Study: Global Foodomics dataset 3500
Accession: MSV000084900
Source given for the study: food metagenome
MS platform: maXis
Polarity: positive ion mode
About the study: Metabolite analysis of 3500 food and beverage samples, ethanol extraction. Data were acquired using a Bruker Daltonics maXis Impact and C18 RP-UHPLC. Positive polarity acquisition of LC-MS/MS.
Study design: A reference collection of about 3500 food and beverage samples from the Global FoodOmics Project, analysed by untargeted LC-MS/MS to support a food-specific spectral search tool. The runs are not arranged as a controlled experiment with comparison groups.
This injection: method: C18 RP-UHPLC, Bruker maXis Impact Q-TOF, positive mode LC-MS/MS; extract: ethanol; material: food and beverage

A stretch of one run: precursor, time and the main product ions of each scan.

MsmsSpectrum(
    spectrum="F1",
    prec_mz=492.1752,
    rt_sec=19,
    peaks=[(102.055, 0.04), (104.053, 0.27), (130.049, 0.05), (133.031, 0.44), (147.075, 0.04), (150.057, 1.00), (151.061, 0.08), (152.055, 0.04)]
)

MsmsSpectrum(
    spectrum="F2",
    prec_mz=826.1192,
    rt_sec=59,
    peaks=[(188.070, 0.24), (189.073, 0.04), (205.096, 0.14), (622.029, 1.00), (623.032, 0.15)]
)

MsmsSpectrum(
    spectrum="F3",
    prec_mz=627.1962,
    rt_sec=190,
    peaks=[(180.102, 0.08), (235.108, 0.07), (333.075, 0.24), (334.059, 0.04), (342.080, 0.08), (351.087, 0.22), (352.084, 0.08), (479.989, 0.04), (542.007, 0.09), (623.038, 0.15), (624.035, 1.00), (625.042, 0.14), (627.198, 0.05)]
)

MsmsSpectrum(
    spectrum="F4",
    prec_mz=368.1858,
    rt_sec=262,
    peaks=[(123.043, 0.76), (151.074, 1.00), (152.078, 0.13), (189.079, 0.16), (190.078, 0.07), (218.118, 0.76), (219.120, 0.13)]
)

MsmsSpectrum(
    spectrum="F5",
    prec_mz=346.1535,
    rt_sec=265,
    peaks=[(130.065, 0.20), (144.078, 0.07), (145.074, 0.05), (168.081, 0.09), (169.076, 0.61), (170.078, 0.07), (215.080, 1.00), (269.104, 0.22), (270.106, 0.06), (283.120, 0.30), (284.130, 0.06), (285.136, 0.09), (311.114, 0.10)]
)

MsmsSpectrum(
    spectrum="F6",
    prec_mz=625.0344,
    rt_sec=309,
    peaks=[(477.989, 0.04), (540.006, 0.11), (558.017, 0.04), (622.029, 1.00), (623.031, 0.18)]
)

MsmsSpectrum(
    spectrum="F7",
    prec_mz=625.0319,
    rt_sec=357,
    peaks=[(477.989, 0.04), (540.006, 0.11), (558.016, 0.04), (622.029, 1.00), (623.032, 0.18)]
)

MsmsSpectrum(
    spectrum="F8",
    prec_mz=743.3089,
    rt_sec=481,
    peaks=[(95.083, 0.07), (151.000, 0.45), (169.009, 0.11), (171.028, 0.09), (215.017, 0.09), (239.236, 0.14), (257.026, 0.19), (313.275, 0.22), (314.281, 0.09), (319.260, 0.38), (320.261, 0.06), (355.286, 0.13), (409.261, 0.25), (410.265, 0.06), (431.238, 0.35), (432.243, 0.13), (435.275, 0.11), (449.250, 0.56), (450.254, 0.29), (470.289, 0.05), (487.285, 0.06), (489.298, 0.05), (491.256, 0.17), (492.270, 0.08), (509.270, 0.50), (510.279, 0.21), (551.280, 0.48), (552.286, 0.20), (599.509, 0.15), (600.503, 0.07), (603.529, 0.12), (604.539, 0.06), (655.293, 0.09), (743.311, 1.00)]
)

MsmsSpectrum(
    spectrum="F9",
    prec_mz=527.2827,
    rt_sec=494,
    peaks=[(215.014, 0.08), (289.049, 0.04), (313.274, 0.49), (314.277, 0.14), (315.280, 0.03), (331.216, 0.04), (387.241, 0.03), (439.268, 0.14), (440.266, 0.04), (485.271, 0.15), (486.266, 0.04), (489.299, 0.02), (527.283, 1.00)]
)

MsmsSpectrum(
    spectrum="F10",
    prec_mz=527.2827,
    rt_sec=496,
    peaks=[(109.100, 0.02), (215.015, 0.07), (289.052, 0.03), (313.203, 0.02), (313.274, 0.34), (314.276, 0.09), (331.213, 0.02), (439.270, 0.03), (481.283, 0.02), (485.274, 0.05), (527.283, 1.00)]
)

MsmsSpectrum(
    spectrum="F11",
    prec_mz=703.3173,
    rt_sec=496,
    peaks=[(95.085, 0.06), (109.103, 0.09), (146.979, 0.07), (171.029, 0.21), (175.019, 0.09), (184.072, 0.53), (189.040, 0.08), (203.053, 0.08), (213.038, 0.14), (231.049, 0.07), (239.236, 0.38), (257.247, 0.06), (267.005, 0.10), (285.026, 0.08), (313.274, 0.40), (314.278, 0.09), (327.041, 0.07), (355.284, 0.32), (381.260, 0.18), (399.274, 0.10), (409.261, 1.00), (410.262, 0.16), (427.275, 0.08), (428.273, 0.06), (469.279, 0.19), (487.290, 0.07), (529.299, 0.23), (530.309, 0.10), (703.320, 0.10)]
)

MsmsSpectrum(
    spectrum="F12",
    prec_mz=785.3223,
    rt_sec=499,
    peaks=[(150.999, 0.67), (152.002, 0.03), (184.072, 0.63), (185.075, 0.04), (239.236, 0.09), (257.026, 0.28), (258.029, 0.05), (313.273, 0.23), (314.280, 0.04), (319.258, 0.12), (355.283, 0.21), (356.288, 0.05), (377.268, 0.03), (381.264, 0.09), (383.278, 0.04), (409.258, 0.49), (410.261, 0.13), (431.240, 0.63), (432.245, 0.16), (447.276, 0.03), (449.250, 0.65), (450.254, 0.18), (451.259, 0.03), (463.264, 0.03), (469.279, 0.06), (491.262, 0.44), (492.264, 0.12), (493.263, 0.03), (529.303, 0.06), (547.087, 0.03), (551.284, 0.92), (552.285, 0.34), (553.286, 0.05), (697.302, 0.05), (785.321, 1.00)]
)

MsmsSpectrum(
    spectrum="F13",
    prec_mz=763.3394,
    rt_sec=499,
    peaks=[(109.100, 0.04), (117.055, 0.04), (171.028, 0.17), (184.073, 0.90), (185.076, 0.05), (189.038, 0.11), (203.054, 0.05), (213.039, 0.22), (231.049, 0.11), (239.236, 0.29), (240.237, 0.06), (245.065, 0.05), (257.026, 0.05), (267.012, 0.17), (285.022, 0.10), (313.273, 0.59), (314.276, 0.13), (327.033, 0.05), (355.284, 0.41), (356.288, 0.08), (381.264, 0.15), (382.264, 0.04), (399.274, 0.10), (409.258, 1.00), (410.262, 0.27), (411.266, 0.07), (427.268, 0.14), (428.268, 0.04), (441.286, 0.21), (442.292, 0.06), (469.279, 0.24), (470.282, 0.05), (487.290, 0.43), (488.295, 0.12), (529.302, 0.49), (530.305, 0.16)]
)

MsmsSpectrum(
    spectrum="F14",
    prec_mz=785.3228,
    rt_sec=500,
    peaks=[(95.087, 0.03), (146.983, 0.03), (150.999, 0.63), (152.002, 0.04), (171.031, 0.04), (184.072, 1.00), (185.075, 0.03), (239.236, 0.06), (240.238, 0.04), (257.025, 0.24), (313.271, 0.20), (319.260, 0.07), (320.265, 0.04), (355.286, 0.14), (381.265, 0.08), (383.276, 0.05), (409.258, 0.37), (410.259, 0.07), (427.266, 0.04), (431.241, 0.48), (432.241, 0.20), (449.251, 0.57), (450.257, 0.12), (463.268, 0.04), (469.278, 0.03), (491.262, 0.29), (492.264, 0.13), (529.301, 0.07), (551.284, 0.80), (552.287, 0.22), (553.292, 0.07), (785.320, 0.71)]
)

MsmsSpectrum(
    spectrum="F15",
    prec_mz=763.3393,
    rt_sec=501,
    peaks=[(171.028, 0.07), (184.072, 1.00), (185.075, 0.06), (213.040, 0.08), (239.237, 0.09), (267.013, 0.05), (285.027, 0.03), (313.273, 0.21), (314.273, 0.04), (355.284, 0.14), (356.285, 0.04), (381.265, 0.05), (399.273, 0.04), (409.258, 0.29), (410.261, 0.06), (427.269, 0.05), (441.283, 0.06), (469.279, 0.07), (487.290, 0.12), (488.299, 0.03), (529.301, 0.17), (530.302, 0.05)]
)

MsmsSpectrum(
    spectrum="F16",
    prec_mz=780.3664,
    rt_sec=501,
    peaks=[(150.999, 0.21), (184.072, 1.00), (185.079, 0.04), (231.048, 0.04), (239.237, 0.08), (257.028, 0.09), (267.014, 0.07), (313.273, 0.20), (314.271, 0.04), (341.299, 0.04), (355.285, 0.12), (409.260, 0.35), (410.269, 0.07), (431.241, 0.20), (441.286, 0.05), (447.280, 0.04), (449.251, 0.28), (450.256, 0.04), (469.280, 0.07), (483.257, 0.04), (487.292, 0.06), (491.264, 0.12), (529.305, 0.14), (551.284, 0.27)]
)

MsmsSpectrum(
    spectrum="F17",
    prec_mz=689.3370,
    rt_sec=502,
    peaks=[(171.026, 0.15), (184.073, 1.00), (185.076, 0.06), (189.038, 0.04), (203.057, 0.03), (267.012, 0.07), (267.267, 0.10), (341.305, 0.19), (342.308, 0.07), (409.298, 0.06), (437.291, 0.18), (438.289, 0.04), (455.306, 0.04), (515.323, 0.37), (516.326, 0.16), (687.325, 0.04)]
)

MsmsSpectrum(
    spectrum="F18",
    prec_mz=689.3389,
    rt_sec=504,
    peaks=[(124.998, 0.03), (171.026, 0.07), (184.072, 1.00), (185.076, 0.08), (189.035, 0.03), (267.014, 0.13), (267.266, 0.06), (285.025, 0.07), (341.306, 0.11), (342.308, 0.04), (409.303, 0.04), (437.286, 0.16), (438.290, 0.03), (515.322, 0.17), (516.326, 0.07), (687.320, 0.07)]
)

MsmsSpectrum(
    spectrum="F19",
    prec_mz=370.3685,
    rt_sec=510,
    peaks=[(297.485, 0.04), (311.294, 1.00), (312.296, 0.16), (370.368, 0.10)]
)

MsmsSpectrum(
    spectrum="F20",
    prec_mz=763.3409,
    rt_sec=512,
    peaks=[(95.085, 0.07), (129.018, 0.07), (171.029, 0.28), (184.072, 1.00), (189.039, 0.11), (203.055, 0.14), (213.039, 0.29), (231.049, 0.08), (239.236, 0.34), (245.066, 0.08), (257.030, 0.12), (267.012, 0.31), (285.023, 0.20), (289.057, 0.08), (299.039, 0.10), (313.273, 0.68), (314.277, 0.17), (317.050, 0.07), (327.035, 0.08), (331.065, 0.07), (355.283, 0.35), (356.287, 0.08), (381.263, 0.17), (387.055, 0.08), (399.273, 0.44), (400.278, 0.12), (409.258, 0.86), (410.262, 0.24), (427.269, 0.14), (441.285, 0.53), (442.288, 0.14), (469.280, 0.16), (487.290, 0.60), (488.293, 0.16), (529.301, 0.29), (530.305, 0.09)]
)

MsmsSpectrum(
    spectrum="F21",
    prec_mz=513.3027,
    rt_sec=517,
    peaks=[(171.026, 0.05), (173.007, 0.03), (267.267, 0.04), (341.304, 0.45), (342.308, 0.13), (381.299, 0.03), (383.316, 0.03), (409.295, 0.08), (437.293, 0.09), (438.294, 0.03), (513.302, 1.00)]
)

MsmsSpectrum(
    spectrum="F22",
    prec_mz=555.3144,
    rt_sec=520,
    peaks=[(97.100, 0.04), (109.102, 0.03), (171.027, 0.05), (215.015, 0.33), (216.033, 0.03), (249.261, 0.04), (267.264, 0.05), (268.266, 0.04), (285.281, 0.03), (339.287, 0.04), (341.305, 1.00), (342.307, 0.23), (409.298, 0.04), (435.274, 0.04), (553.267, 0.14), (555.310, 0.17)]
)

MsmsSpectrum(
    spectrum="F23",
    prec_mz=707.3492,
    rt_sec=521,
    peaks=[(105.020, 0.05), (109.103, 0.05), (151.146, 0.05), (161.045, 0.06), (171.027, 0.12), (184.073, 1.00), (185.076, 0.10), (189.038, 0.08), (203.053, 0.14), (213.038, 0.11), (231.047, 0.05), (247.029, 0.05), (249.062, 0.06), (257.026, 0.10), (267.009, 0.15), (267.267, 0.12), (289.045, 0.06), (341.306, 0.19), (342.305, 0.06), (345.041, 0.05), (383.313, 0.09), (427.307, 0.12), (437.291, 0.18), (438.292, 0.06), (473.308, 0.08), (474.324, 0.05), (515.320, 0.16), (516.318, 0.08)]
)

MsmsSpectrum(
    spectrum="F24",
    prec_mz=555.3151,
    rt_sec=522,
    peaks=[(95.086, 0.03), (109.100, 0.05), (215.015, 0.41), (216.015, 0.03), (285.278, 0.07), (341.304, 1.00), (342.309, 0.24), (343.307, 0.04), (553.252, 0.04), (555.318, 0.37)]
)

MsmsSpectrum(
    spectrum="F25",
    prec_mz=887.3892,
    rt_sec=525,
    peaks=[(151.000, 0.14), (331.065, 0.46), (332.062, 0.04), (341.309, 0.05), (342.313, 0.04), (383.313, 0.05), (437.290, 0.11), (438.296, 0.04), (459.277, 0.06), (477.284, 0.09), (519.296, 0.04), (579.313, 0.16), (580.312, 0.05), (653.349, 0.54), (654.353, 0.22), (655.356, 0.05), (695.374, 0.04), (887.389, 1.00)]
)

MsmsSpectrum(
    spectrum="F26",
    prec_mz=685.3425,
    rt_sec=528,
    peaks=[(184.072, 0.14), (257.032, 0.03), (313.271, 0.18), (314.277, 0.06), (331.062, 0.11), (341.304, 0.05), (355.282, 0.05), (373.076, 0.20), (409.300, 0.03), (437.289, 0.05), (515.322, 0.04), (527.282, 0.03), (569.292, 0.24), (570.290, 0.05), (583.317, 0.03), (625.328, 0.04), (685.341, 1.00)]
)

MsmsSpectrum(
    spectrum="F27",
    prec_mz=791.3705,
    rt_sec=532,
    peaks=[(109.101, 0.04), (123.116, 0.04), (129.018, 0.04), (171.028, 0.17), (184.072, 0.65), (185.075, 0.06), (189.038, 0.08), (203.055, 0.05), (213.038, 0.32), (231.047, 0.09), (267.014, 0.20), (267.267, 0.23), (268.271, 0.05), (285.024, 0.15), (299.041, 0.05), (341.305, 0.59), (342.308, 0.16), (383.316, 0.48), (384.318, 0.09), (409.294, 0.19), (410.298, 0.04), (427.305, 0.09), (437.291, 1.00), (438.293, 0.30), (455.300, 0.14), (456.306, 0.04), (469.315, 0.19), (470.318, 0.07), (497.311, 0.23), (498.312, 0.08), (515.321, 0.49), (516.326, 0.17), (557.331, 0.55), (558.336, 0.18), (559.340, 0.04), (605.554, 0.05)]
)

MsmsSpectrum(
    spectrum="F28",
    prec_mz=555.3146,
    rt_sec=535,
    peaks=[(85.101, 0.01), (215.017, 0.07), (223.061, 0.06), (224.063, 0.03), (225.043, 0.05), (227.039, 0.01), (281.048, 0.01), (285.009, 0.03), (289.057, 0.02), (299.061, 0.07), (300.065, 0.01), (341.305, 0.32), (342.309, 0.09), (343.310, 0.01), (355.069, 0.08), (356.069, 0.04), (357.069, 0.03), (371.096, 0.02), (437.291, 0.02), (451.303, 0.01), (467.304, 0.02), (513.301, 0.03), (552.643, 0.01), (555.314, 1.00)]
)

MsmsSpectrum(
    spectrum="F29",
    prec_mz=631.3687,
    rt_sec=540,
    peaks=[(85.102, 0.03), (117.055, 0.07), (171.027, 0.40), (189.038, 0.04), (213.039, 0.13), (267.264, 0.04), (341.305, 1.00), (342.306, 0.23), (343.309, 0.04), (383.316, 0.09), (409.293, 0.14), (410.297, 0.04), (437.289, 0.55), (438.295, 0.15), (439.294, 0.03), (529.344, 0.04), (571.345, 0.07), (572.348, 0.04)]
)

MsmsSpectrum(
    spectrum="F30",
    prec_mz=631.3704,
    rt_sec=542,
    peaks=[(95.088, 0.05), (109.103, 0.04), (117.054, 0.04), (171.027, 0.37), (172.033, 0.06), (213.041, 0.10), (267.262, 0.09), (341.304, 1.00), (342.309, 0.21), (355.283, 0.06), (383.316, 0.23), (384.318, 0.05), (409.293, 0.09), (437.292, 0.44), (438.287, 0.14), (439.301, 0.06), (571.351, 0.10)]
)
